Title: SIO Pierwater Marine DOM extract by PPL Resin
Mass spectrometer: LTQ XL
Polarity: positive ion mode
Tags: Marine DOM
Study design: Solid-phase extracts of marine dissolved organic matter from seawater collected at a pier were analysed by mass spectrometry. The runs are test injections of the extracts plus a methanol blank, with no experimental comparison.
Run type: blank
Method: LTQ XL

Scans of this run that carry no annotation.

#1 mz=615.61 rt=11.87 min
1) 359.2725 <10%>
2) 375.3862 <7%>
3) 389.2040 <7%>
4) 391.0963 <8%>
5) 403.2646 <11%>
6) 413.5051 <14%>
7) 423.4507 <7%>
8) 440.4161 <10%>
9) 469.5305 <7%>
10) 487.3242 <28%>
11) 498.6845 <8%>
12) 512.8093 <9%>
13) 519.3204 <10%>
14) 527.4587 <13%>
15) 539.1812 <44%>
16) 540.7467 <8%>
17) 541.4960 <16%>
18) 552.0669 <11%>
19) 553.1826 <14%>
20) 554.4969 <13%>
21) 555.6144 <13%>
22) 556.5790 <32%>
23) 557.4514 <16%>
24) 560.3090 <8%>
25) 571.3702 <56%>
26) 572.4428 <10%>
27) 577.3274 <16%>
28) 579.3459 <18%>
29) 583.4229 <100%>
30) 584.4830 <16%>
31) 585.3699 <7%>
32) 588.4370 <12%>
33) 597.5240 <52%>
34) 598.6254 <36%>
35) 599.4195 <12%>
36) 601.1426 <13%>

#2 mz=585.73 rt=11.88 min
1) 371.2343 <34%>
2) 373.2842 <10%>
3) 413.4647 <14%>
4) 439.4341 <12%>
5) 441.3244 <10%>
6) 449.1364 <9%>
7) 457.2892 <36%>
8) 460.3802 <11%>
9) 466.5184 <10%>
10) 485.3900 <11%>
11) 491.2039 <9%>
12) 497.4465 <10%>
13) 499.3906 <14%>
14) 500.4479 <8%>
15) 505.3484 <11%>
16) 509.0822 <30%>
17) 512.2006 <10%>
18) 513.0153 <12%>
19) 523.2048 <12%>
20) 524.5272 <9%>
21) 525.3720 <44%>
22) 526.4437 <21%>
23) 527.3243 <16%>
24) 535.4251 <22%>
25) 538.5795 <8%>
26) 541.2961 <33%>
27) 542.3875 <17%>
28) 547.3662 <21%>
29) 549.4607 <30%>
30) 550.4337 <12%>
31) 553.3544 <100%>
32) 554.3769 <38%>
33) 567.2093 <88%>
34) 568.2158 <32%>
35) 569.4580 <11%>
36) 576.8176 <9%>

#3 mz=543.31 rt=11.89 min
1) 331.2519 <11%>
2) 341.0347 <6%>
3) 361.1042 <5%>
4) 372.1392 <6%>
5) 386.2247 <6%>
6) 397.2481 <5%>
7) 415.3098 <23%>
8) 416.3065 <6%>
9) 435.2834 <7%>
10) 445.3021 <7%>
11) 453.1411 <11%>
12) 455.1041 <16%>
13) 464.7510 <7%>
14) 467.0997 <54%>
15) 469.3054 <9%>
16) 471.3044 <6%>
17) 481.1981 <27%>
18) 482.3726 <12%>
19) 483.4014 <14%>
20) 484.9546 <23%>
21) 485.5835 <5%>
22) 498.2787 <10%>
23) 499.2745 <53%>
24) 505.3783 <10%>
25) 507.3945 <32%>
26) 510.4047 <14%>
27) 511.3856 <100%>
28) 512.3431 <15%>
29) 513.4473 <7%>
30) 515.4787 <11%>
31) 517.9068 <6%>
32) 524.7051 <22%>
33) 525.3805 <69%>
34) 526.5148 <16%>
35) 527.3941 <11%>
36) 534.1689 <10%>

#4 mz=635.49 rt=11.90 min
1) 364.2589 <6%>
2) 399.3785 <6%>
3) 413.3888 <30%>
4) 421.0645 <13%>
5) 423.3844 <9%>
6) 447.3528 <6%>
7) 463.3423 <10%>
8) 465.3907 <8%>
9) 473.3608 <6%>
10) 489.4828 <8%>
11) 507.2254 <29%>
12) 508.2012 <7%>
13) 509.3721 <6%>
14) 515.5848 <8%>
15) 517.4817 <8%>
16) 539.3831 <8%>
17) 547.3766 <12%>
18) 559.0771 <26%>
19) 560.4252 <6%>
20) 561.5840 <11%>
21) 564.5371 <8%>
22) 573.2230 <13%>
23) 574.5722 <11%>
24) 575.3722 <14%>
25) 576.4599 <19%>
26) 577.5629 <7%>
27) 585.2718 <12%>
28) 591.2614 <60%>
29) 592.4130 <11%>
30) 599.1758 <19%>
31) 600.2055 <9%>
32) 601.4837 <7%>
33) 603.2932 <100%>
34) 604.3301 <16%>
35) 617.3379 <43%>
36) 618.3456 <27%>

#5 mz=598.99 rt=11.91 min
1) 343.3299 <49%>
2) 372.4247 <13%>
3) 386.4637 <7%>
4) 429.1855 <8%>
5) 435.2760 <11%>
6) 467.3843 <11%>
7) 471.1788 <100%>
8) 481.4830 <7%>
9) 485.4860 <40%>
10) 491.4529 <9%>
11) 495.3353 <7%>
12) 496.3542 <7%>
13) 519.1859 <6%>
14) 521.8252 <10%>
15) 523.1013 <22%>
16) 525.2844 <15%>
17) 527.3248 <10%>
18) 536.4382 <11%>
19) 537.3834 <10%>
20) 538.3552 <10%>
21) 539.3908 <26%>
22) 540.5762 <15%>
23) 553.4366 <8%>
24) 554.3690 <13%>
25) 555.4895 <26%>
26) 562.3584 <7%>
27) 563.3069 <22%>
28) 566.4460 <47%>
29) 567.4214 <80%>
30) 576.6262 <10%>
31) 578.7049 <7%>
32) 580.3538 <33%>
33) 581.4238 <50%>
34) 582.4638 <16%>
35) 583.1669 <10%>
36) 593.7880 <8%>

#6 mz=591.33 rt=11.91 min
1) 361.3015 <11%>
2) 377.1274 <11%>
3) 379.2940 <9%>
4) 405.3314 <9%>
5) 421.3581 <8%>
6) 445.4729 <12%>
7) 461.2960 <8%>
8) 463.2986 <24%>
9) 475.3556 <7%>
10) 485.4335 <9%>
11) 487.4278 <6%>
12) 489.0888 <18%>
13) 490.5329 <6%>
14) 503.4311 <23%>
15) 511.3279 <7%>
16) 515.2658 <16%>
17) 517.2684 <9%>
18) 519.4661 <9%>
19) 526.9101 <11%>
20) 529.2480 <12%>
21) 531.2723 <14%>
22) 532.8151 <16%>
23) 533.5889 <10%>
24) 536.9662 <6%>
25) 546.7950 <17%>
26) 547.4521 <30%>
27) 548.4977 <12%>
28) 553.4081 <7%>
29) 555.5350 <23%>
30) 559.3190 <100%>
31) 560.2776 <14%>
32) 561.2913 <10%>
33) 573.3454 <98%>
34) 574.3234 <17%>
35) 575.2054 <6%>
36) 577.4726 <8%>

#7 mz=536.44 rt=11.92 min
1) 281.1660 <57%>
2) 298.9231 <7%>
3) 331.2244 <3%>
4) 341.0269 <4%>
5) 375.0362 <4%>
6) 376.2666 <3%>
7) 403.1743 <4%>
8) 406.3335 <3%>
9) 408.4239 <4%>
10) 409.3730 <5%>
11) 415.2138 <4%>
12) 419.3082 <3%>
13) 433.5195 <4%>
14) 435.1882 <3%>
15) 448.4567 <5%>
16) 451.1026 <3%>
17) 459.6627 <4%>
18) 460.3742 <3%>
19) 461.3261 <6%>
20) 462.4122 <5%>
21) 463.3311 <7%>
22) 473.4852 <3%>
23) 475.2621 <6%>
24) 476.2244 <4%>
25) 477.2868 <12%>
26) 478.3442 <4%>
27) 492.2019 <13%>
28) 493.3212 <6%>
29) 500.4547 <3%>
30) 501.2944 <9%>
31) 503.1708 <52%>
32) 504.2801 <27%>
33) 505.3708 <40%>
34) 518.9808 <100%>
35) 520.8582 <5%>
36) 527.0370 <5%>

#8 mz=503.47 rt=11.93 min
1) 281.1858 <15%>
2) 291.1673 <7%>
3) 299.0524 <7%>
4) 321.1776 <4%>
5) 331.1941 <8%>
6) 371.3865 <9%>
7) 375.4139 <18%>
8) 376.4480 <4%>
9) 383.4706 <8%>
10) 385.2905 <6%>
11) 387.3922 <4%>
12) 391.2563 <6%>
13) 399.2071 <6%>
14) 401.3574 <6%>
15) 413.3025 <4%>
16) 415.3520 <8%>
17) 423.2066 <7%>
18) 427.1832 <20%>
19) 429.2573 <15%>
20) 441.2703 <7%>
21) 442.3113 <12%>
22) 443.3839 <20%>
23) 444.4443 <6%>
24) 445.2738 <5%>
25) 455.4931 <6%>
26) 457.3816 <7%>
27) 458.4280 <9%>
28) 459.2654 <65%>
29) 460.3510 <17%>
30) 465.3102 <5%>
31) 467.1765 <25%>
32) 470.7398 <5%>
33) 471.3727 <100%>
34) 472.4397 <31%>
35) 485.2398 <57%>
36) 486.4091 <18%>

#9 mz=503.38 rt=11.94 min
1) 221.1940 <4%>
2) 234.9899 <6%>
3) 236.9528 <5%>
4) 281.1936 <16%>
5) 289.1933 <8%>
6) 291.2368 <8%>
7) 299.1150 <6%>
8) 311.0910 <6%>
9) 329.1456 <6%>
10) 355.2526 <5%>
11) 359.3813 <10%>
12) 375.3247 <21%>
13) 376.1192 <8%>
14) 383.3576 <15%>
15) 403.2921 <8%>
16) 415.2337 <15%>
17) 427.2363 <27%>
18) 429.2520 <13%>
19) 430.1673 <14%>
20) 441.3280 <15%>
21) 442.3078 <6%>
22) 443.3402 <17%>
23) 445.0445 <6%>
24) 457.0622 <12%>
25) 458.7693 <20%>
26) 459.3944 <48%>
27) 460.3254 <8%>
28) 465.2797 <8%>
29) 467.4119 <12%>
30) 468.3084 <7%>
31) 471.2936 <100%>
32) 472.4266 <14%>
33) 473.3648 <13%>
34) 485.2337 <80%>
35) 486.3022 <23%>
36) 487.4473 <12%>

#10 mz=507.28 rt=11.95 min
1) 233.2147 <4%>
2) 235.1017 <4%>
3) 237.0510 <8%>
4) 293.0866 <9%>
5) 295.1267 <9%>
6) 335.1725 <7%>
7) 343.3176 <5%>
8) 347.3066 <8%>
9) 377.2008 <4%>
10) 379.2977 <16%>
11) 403.1648 <7%>
12) 404.4057 <5%>
13) 407.2552 <5%>
14) 413.2007 <7%>
15) 417.3199 <9%>
16) 419.1308 <10%>
17) 421.2553 <5%>
18) 430.4466 <9%>
19) 431.3955 <17%>
20) 433.2823 <27%>
21) 443.2992 <6%>
22) 445.2694 <12%>
23) 447.3480 <23%>
24) 448.0073 <5%>
25) 448.8459 <9%>
26) 461.1623 <6%>
27) 463.2405 <34%>
28) 469.3483 <4%>
29) 471.3148 <27%>
30) 475.1967 <100%>
31) 476.3036 <18%>
32) 477.2552 <5%>
33) 479.4918 <13%>
34) 489.2792 <85%>
35) 490.2377 <9%>
36) 491.1689 <6%>

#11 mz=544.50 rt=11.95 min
1) 335.3260 <7%>
2) 342.1175 <5%>
3) 398.6643 <6%>
4) 417.4365 <18%>
5) 437.1273 <7%>
6) 438.6591 <6%>
7) 441.2372 <9%>
8) 443.4572 <6%>
9) 459.3602 <14%>
10) 465.3776 <6%>
11) 468.2509 <14%>
12) 470.2407 <11%>
13) 471.2362 <16%>
14) 472.4585 <7%>
15) 482.3034 <8%>
16) 483.3372 <9%>
17) 484.4094 <7%>
18) 485.3041 <11%>
19) 486.8708 <15%>
20) 500.1711 <38%>
21) 501.2847 <40%>
22) 503.4053 <8%>
23) 506.2308 <12%>
24) 508.5855 <23%>
25) 510.2921 <6%>
26) 512.3569 <57%>
27) 513.3469 <100%>
28) 515.3484 <9%>
29) 516.7493 <9%>
30) 517.5083 <15%>
31) 526.3358 <39%>
32) 527.3467 <62%>
33) 528.0422 <8%>
34) 534.9560 <11%>
35) 535.9964 <9%>
36) 537.7278 <6%>

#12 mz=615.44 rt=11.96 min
1) 401.4476 <6%>
2) 403.2596 <9%>
3) 413.4959 <8%>
4) 443.2587 <7%>
5) 469.4139 <6%>
6) 477.4798 <5%>
7) 487.3749 <23%>
8) 488.3396 <8%>
9) 492.6571 <5%>
10) 493.5494 <6%>
11) 502.4721 <5%>
12) 509.4857 <5%>
13) 523.7332 <7%>
14) 524.5644 <6%>
15) 527.2120 <10%>
16) 529.3147 <16%>
17) 539.1560 <34%>
18) 541.3118 <5%>
19) 542.4866 <8%>
20) 553.2147 <17%>
21) 555.3282 <8%>
22) 556.5442 <8%>
23) 557.2438 <8%>
24) 565.3124 <9%>
25) 570.4432 <6%>
26) 571.2350 <49%>
27) 572.4113 <6%>
28) 577.3801 <6%>
29) 579.4658 <17%>
30) 583.3119 <100%>
31) 584.4227 <17%>
32) 585.5245 <12%>
33) 597.2777 <59%>
34) 598.4460 <14%>
35) 599.3894 <10%>
36) 600.1084 <8%>
